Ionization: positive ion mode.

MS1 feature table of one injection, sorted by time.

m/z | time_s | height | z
596.567 | 942 | 5.1e1 | -
529.339 | 942 | 4.5e1 | -
532.433 | 942 | 3.5e1 | -
453.758 | 942 | 1.6e1 | -
702.625 | 943 | 2.4e1 | -
470.453 | 943 | 1.5e1 | -
526.494 | 943 | 5.2e1 | -
551.498 | 943 | 4.1e1 | -
593.540 | 943 | 3.6e1 | -
145.956 | 943 | 3.2e1 | -
570.545 | 943 | 2.4e1 | -
525.495 | 943 | 2.3e1 | -
633.576 | 943 | 2.2e1 | -
933.533 | 943 | 1.9e1 | -
804.468 | 943 | 1.8e1 | -
928.159 | 943 | 1.5e1 | -
484.462 | 944 | 2.8e1 | -
661.581 | 944 | 2.2e1 | -
101.512 | 944 | 2.1e1 | -
523.485 | 944 | 2.1e1 | -
497.443 | 944 | 1.9e1 | -
624.596 | 944 | 4.8e1 | -
591.526 | 944 | 4.7e1 | -
658.579 | 944 | 3.4e1 | -
549.480 | 944 | 3.2e1 | -
494.437 | 944 | 2.8e1 | -
480.415 | 944 | 1.8e1 | -
646.578 | 945 | 4.4e1 | -
243.877 | 945 | 4.4e1 | -
158.966 | 945 | 3.0e1 | -
229.134 | 945 | 2.4e1 | -
716.627 | 945 | 2.0e1 | -
483.450 | 945 | 1.7e1 | -
167.986 | 945 | 8.5e0 | -
604.539 | 945 | 5.7e1 | -
547.463 | 945 | 2.3e1 | -
522.465 | 946 | 4.4e1 | -
572.488 | 946 | 3.0e1 | -
672.598 | 946 | 2.8e1 | -
626.513 | 946 | 2.3e1 | -
102.134 | 946 | 2.0e1 | -
137.967 | 946 | 9.6e0 | -
110.023 | 946 | 4.8e1 | -
508.448 | 946 | 4.1e1 | -
546.471 | 946 | 3.9e1 | -
598.558 | 946 | 3.2e1 | -
583.555 | 946 | 2.4e1 | -
783.510 | 946 | 2.3e1 | -
715.154 | 946 | 2.0e1 | -
100.965 | 946 | 1.4e1 | -
632.570 | 947 | 5.4e1 | -
534.468 | 947 | 5.0e1 | -
652.616 | 947 | 4.1e1 | -
504.420 | 947 | 1.9e1 | -
567.539 | 947 | 3.6e1 | -
537.484 | 947 | 3.5e1 | -
595.550 | 947 | 3.5e1 | -
352.183 | 947 | 3.1e1 | -
603.530 | 947 | 2.9e1 | -
158.963 | 947 | 2.8e1 | -
413.242 | 947 | 2.7e1 | -
519.434 | 947 | 1.2e1 | -
805.498 | 947 | 8.5e0 | -
662.602 | 948 | 5.7e1 | -
658.573 | 948 | 3.6e1 | -
532.449 | 948 | 3.6e1 | -
686.610 | 948 | 3.2e1 | -
215.124 | 948 | 1.4e1 | -
574.495 | 948 | 5.4e1 | -
588.507 | 948 | 4.7e1 | -
630.554 | 948 | 4.7e1 | -
112.522 | 948 | 3.8e1 | -
609.577 | 948 | 3.7e1 | -
621.563 | 948 | 3.6e1 | -
704.654 | 948 | 2.5e1 | -
584.578 | 948 | 2.0e1 | -
927.166 | 948 | 1.9e1 | -
685.606 | 948 | 1.6e1 | -
273.159 | 948 | 1.5e1 | -
699.620 | 948 | 1.4e1 | -
443.315 | 948 | 1.2e1 | -
185.111 | 948 | 9.3e0 | -
588.515 | 949 | 5.8e1 | -
596.577 | 949 | 5.3e1 | -
602.525 | 949 | 5.2e1 | -
674.610 | 949 | 4.4e1 | 1
521.453 | 949 | 2.0e1 | -
102.130 | 949 | 1.4e1 | -
186.976 | 949 | 4.7e1 | -
565.522 | 949 | 3.6e1 | -
628.544 | 949 | 3.5e1 | -
673.581 | 949 | 2.1e1 | -
215.119 | 949 | 2.0e1 | -
623.588 | 950 | 3.6e1 | -
652.626 | 950 | 3.5e1 | -
525.485 | 950 | 3.0e1 | -
713.620 | 950 | 1.3e1 | -
664.624 | 950 | 3.9e1 | -
661.608 | 950 | 2.6e1 | -
470.449 | 950 | 1.9e1 | -
714.653 | 950 | 1.9e1 | -
715.142 | 950 | 1.9e1 | -
226.951 | 950 | 1.5e1 | -
498.472 | 951 | 2.8e1 | -
569.553 | 951 | 2.6e1 | -
700.618 | 951 | 2.4e1 | -
677.633 | 951 | 2.2e1 | -
626.629 | 951 | 1.7e1 | -
182.194 | 951 | 1.5e1 | -
581.540 | 951 | 3.8e1 | -
651.607 | 951 | 2.6e1 | -
492.429 | 951 | 1.5e1 | -
245.871 | 951 | 1.4e1 | -
522.472 | 952 | 5.1e1 | -
644.566 | 952 | 4.9e1 | -
642.547 | 952 | 2.8e1 | -
715.618 | 952 | 1.5e1 | -
485.320 | 952 | 5.3e1 | -
520.450 | 952 | 3.4e1 | -
496.452 | 952 | 3.1e1 | -
284.900 | 952 | 2.1e1 | -
466.396 | 952 | 1.9e1 | -
742.648 | 952 | 9.1e0 | -
650.614 | 953 | 5.6e1 | -
619.554 | 953 | 3.9e1 | -
633.558 | 953 | 3.3e1 | -
663.615 | 953 | 2.5e1 | -
115.969 | 953 | 2.0e1 | -
533.461 | 953 | 1.9e1 | -
385.225 | 953 | 1.8e1 | -
124.091 | 953 | 1.0e1 | -
586.498 | 953 | 3.5e1 | -
556.544 | 953 | 3.4e1 | -
631.554 | 953 | 2.7e1 | -
558.464 | 953 | 2.3e1 | -
653.630 | 953 | 1.9e1 | -
529.341 | 953 | 1.8e1 | -
657.579 | 953 | 1.8e1 | -
455.262 | 953 | 1.6e1 | -
560.478 | 954 | 4.7e1 | 1
508.446 | 954 | 4.0e1 | -
658.597 | 954 | 3.8e1 | -
617.531 | 954 | 3.2e1 | -
575.487 | 954 | 2.2e1 | -
518.435 | 954 | 2.2e1 | -
500.486 | 954 | 1.6e1 | -
101.012 | 954 | 1.6e1 | -
543.541 | 954 | 1.0e1 | -
596.567 | 954 | 5.7e1 | -
397.271 | 954 | 5.5e1 | -
551.495 | 954 | 3.4e1 | -
546.468 | 954 | 3.4e1 | -
609.566 | 954 | 3.0e1 | -
700.629 | 954 | 2.2e1 | -
689.643 | 954 | 1.8e1 | -
714.420 | 954 | 1.0e1 | -
648.602 | 955 | 5.2e1 | -
113.021 | 955 | 3.2e1 | -
539.505 | 955 | 3.0e1 | -
569.541 | 955 | 2.8e1 | -
628.543 | 955 | 2.6e1 | -
528.509 | 955 | 2.2e1 | -
215.125 | 955 | 2.0e1 | -
937.501 | 955 | 1.7e1 | -
703.628 | 955 | 1.2e1 | -
742.648 | 955 | 9.1e0 | -
536.483 | 955 | 5.6e1 | -
223.984 | 955 | 3.7e1 | -
623.583 | 955 | 3.6e1 | -
520.463 | 955 | 3.0e1 | -
640.524 | 955 | 2.7e1 | -
136.030 | 955 | 1.5e1 | -
114.018 | 955 | 1.0e1 | -
614.517 | 956 | 4.1e1 | -
647.581 | 956 | 3.3e1 | -
555.530 | 956 | 3.2e1 | -
656.570 | 956 | 3.0e1 | -
645.567 | 956 | 2.7e1 | -
470.451 | 956 | 2.5e1 | -
103.963 | 956 | 2.3e1 | -
715.152 | 956 | 2.1e1 | -
648.593 | 956 | 5.3e1 | -
535.466 | 956 | 2.2e1 | -
533.447 | 956 | 2.0e1 | -
660.589 | 957 | 4.6e1 | -
621.580 | 957 | 3.6e1 | -
506.439 | 957 | 2.6e1 | -
542.538 | 957 | 2.5e1 | -
544.444 | 957 | 1.9e1 | -
548.487 | 957 | 4.7e1 | -
813.445 | 957 | 2.9e1 | -
927.174 | 957 | 2.4e1 | -
487.330 | 957 | 1.7e1 | -
703.651 | 957 | 1.3e1 | -
562.499 | 958 | 5.6e1 | -
186.977 | 958 | 3.8e1 | -
575.497 | 958 | 3.0e1 | -
609.579 | 958 | 3.0e1 | -
548.477 | 958 | 5.6e1 | -
662.609 | 958 | 4.9e1 | -
